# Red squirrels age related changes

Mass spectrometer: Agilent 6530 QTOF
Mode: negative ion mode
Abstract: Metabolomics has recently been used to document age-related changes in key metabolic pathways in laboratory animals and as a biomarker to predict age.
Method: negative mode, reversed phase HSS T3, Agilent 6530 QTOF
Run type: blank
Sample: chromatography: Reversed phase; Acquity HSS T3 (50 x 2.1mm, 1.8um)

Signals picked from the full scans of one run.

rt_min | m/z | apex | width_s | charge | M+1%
0.47 | 164.927 | 9.1e3 | 2 | - | -
0.49 | 278.908 | 1.0e4 | 4 | 1 | 16
0.50 | 174.956 | 1.2e5 | 5 | 1 | 4
0.50 | 304.914 | 7.3e4 | 4 | 1 | 6
0.50 | 434.872 | 3.6e4 | 4 | 1 | 8
0.50 | 564.830 | 1.3e4 | 3 | 1 | 15
0.51 | 288.937 | 1.5e5 | 4 | 1 | 18
0.51 | 418.895 | 8.3e4 | 3 | 1 | 20
0.51 | 532.875 | 3.8e4 | 3 | 1 | 36
0.51 | 548.853 | 3.4e4 | 3 | 1 | 25
0.51 | 792.791 | 1.2e4 | 3 | 1 | 51
0.51 | 678.810 | 1.1e4 | 3 | 1 | 34
0.51 | 662.834 | 1.1e4 | 3 | 1 | 55
0.52 | 402.917 | 8.0e4 | 3 | 1 | 35
0.52 | 516.897 | 2.0e4 | 3 | 1 | 44
0.52 | 386.939 | 1.5e4 | 3 | - | -
0.52 | 262.931 | 1.4e4 | 3 | 1 | 29
0.52 | 272.959 | 1.4e5 | 3 | 1 | 28
0.52 | 616.841 | 9.7e3 | 2 | - | -
0.53 | 158.978 | 1.1e5 | 5 | 1 | 15
0.53 | 356.924 | 3.2e4 | 2 | - | -
0.53 | 470.905 | 1.9e4 | 2 | 1 | 34
0.53 | 486.882 | 1.8e4 | 2 | 1 | 25
0.53 | 372.901 | 1.3e4 | 2 | - | -
0.53 | 340.946 | 1.1e4 | 2 | - | -
0.53 | 622.855 | 1.1e4 | 2 | - | -
0.53 | 114.988 | 1.0e4 | 5 | - | -
0.54 | 242.943 | 4.0e4 | 3 | 1 | 6
0.54 | 424.911 | 2.3e4 | 2 | - | -
0.54 | 560.886 | 1.7e4 | 2 | - | -
0.54 | 440.888 | 1.4e4 | 2 | - | -
0.54 | 576.862 | 1.3e4 | 2 | - | -
0.54 | 508.875 | 1.2e4 | 2 | - | -
0.55 | 226.966 | 8.3e4 | 3 | 1 | 16
0.55 | 362.941 | 7.7e4 | 2 | 1 | 19
0.55 | 294.953 | 5.1e4 | 2 | 1 | 19
0.55 | 378.917 | 4.0e4 | 2 | 1 | 10
0.55 | 310.930 | 2.7e4 | 3 | - | -
0.55 | 514.892 | 2.5e4 | 2 | - | -
0.55 | 446.904 | 2.4e4 | 2 | - | -
0.55 | 582.879 | 2.2e4 | 2 | - | -
0.55 | 430.928 | 2.1e4 | 2 | - | -
0.55 | 650.866 | 1.7e4 | 2 | - | -
0.55 | 498.915 | 1.6e4 | 2 | - | -
0.55 | 718.853 | 1.2e4 | 2 | - | -
0.55 | 786.840 | 9.7e3 | 2 | - | -
0.55 | 598.854 | 9.1e3 | 2 | - | -
0.56 | 112.986 | 2.3e5 | 3 | 1 | 2
0.56 | 248.960 | 1.1e5 | 2 | 1 | 4
0.56 | 316.948 | 8.4e4 | 2 | - | -
0.56 | 384.935 | 4.9e4 | 2 | - | -
0.56 | 180.972 | 4.6e4 | 3 | - | -
0.56 | 520.909 | 3.5e4 | 2 | - | -
0.56 | 400.909 | 1.6e4 | 2 | - | -
0.56 | 656.882 | 1.6e4 | 2 | - | -
0.56 | 332.921 | 1.6e4 | 2 | - | -
0.56 | 672.858 | 1.4e4 | 2 | - | -
0.56 | 264.933 | 1.1e4 | 2 | - | -
0.57 | 306.918 | 2.2e4 | 2 | - | -
0.57 | 510.879 | 9.4e3 | 2 | - | -
0.57 | 102.957 | 6.0e4 | 2 | - | -
0.57 | 238.931 | 2.6e4 | 2 | - | -
0.57 | 104.954 | 1.9e4 | 2 | - | -
0.57 | 291.083 | 1.8e4 | 2 | - | -
0.57 | 335.046 | 1.8e4 | 4 | - | -
0.57 | 296.889 | 1.7e4 | 2 | - | -
0.57 | 313.065 | 1.6e4 | 3 | - | -
0.57 | 228.902 | 1.4e4 | 3 | - | -
0.57 | 170.944 | 1.2e4 | 2 | - | -
0.57 | 298.886 | 1.1e4 | 2 | - | -
0.57 | 357.029 | 1.1e4 | 2 | - | -
0.57 | 230.899 | 9.9e3 | 3 | - | -
0.58 | 288.858 | 1.0e4 | 3 | - | -
0.58 | 286.860 | 9.9e3 | 3 | - | -
0.65 | 955.969 | 1.2e4 | 7 | 1 | 24
0.67 | 693.081 | 9.1e3 | 2 | 1 | 28
0.67 | 665.090 | 1.0e4 | 2 | - | -
0.70 | 665.064 | 1.2e4 | 2 | - | -
0.71 | 963.190 | 1.3e4 | 5 | 1 | 33
0.72 | 941.210 | 5.8e4 | 9 | 1 | 34
0.72 | 957.182 | 2.0e4 | 11 | 1 | 36
0.72 | 359.007 | 1.0e4 | 2 | - | -
0.74 | 935.201 | 2.4e4 | 9 | 1 | 37
0.75 | 919.229 | 1.1e5 | 8 | 1 | 34
0.77 | 389.053 | 7.9e4 | 5 | 1 | 12
0.77 | 293.089 | 5.4e4 | 5 | - | -
0.79 | 133.015 | 1.4e4 | 5 | - | -
0.79 | 315.045 | 1.1e4 | 5 | - | -
0.82 | 173.010 | 2.0e5 | 3 | 1 | 7
0.82 | 313.066 | 8.6e4 | 5 | 1 | 11
0.82 | 129.020 | 4.9e4 | 3 | - | -
0.85 | 343.955 | 4.3e4 | 3 | - | -
0.86 | 186.999 | 4.1e4 | 3 | 1 | 8
0.86 | 314.026 | 1.1e4 | 3 | - | -
0.86 | 186.002 | 1.0e4 | 3 | - | -
0.87 | 127.996 | 5.8e5 | 3 | - | -
0.87 | 218.024 | 1.9e4 | 3 | - | -
0.87 | 112.986 | 1.3e4 | 4 | 1 | 6
0.87 | 257.035 | 3.4e4 | 3 | 1 | 12
0.87 | 240.006 | 2.0e4 | 3 | 1 | 10
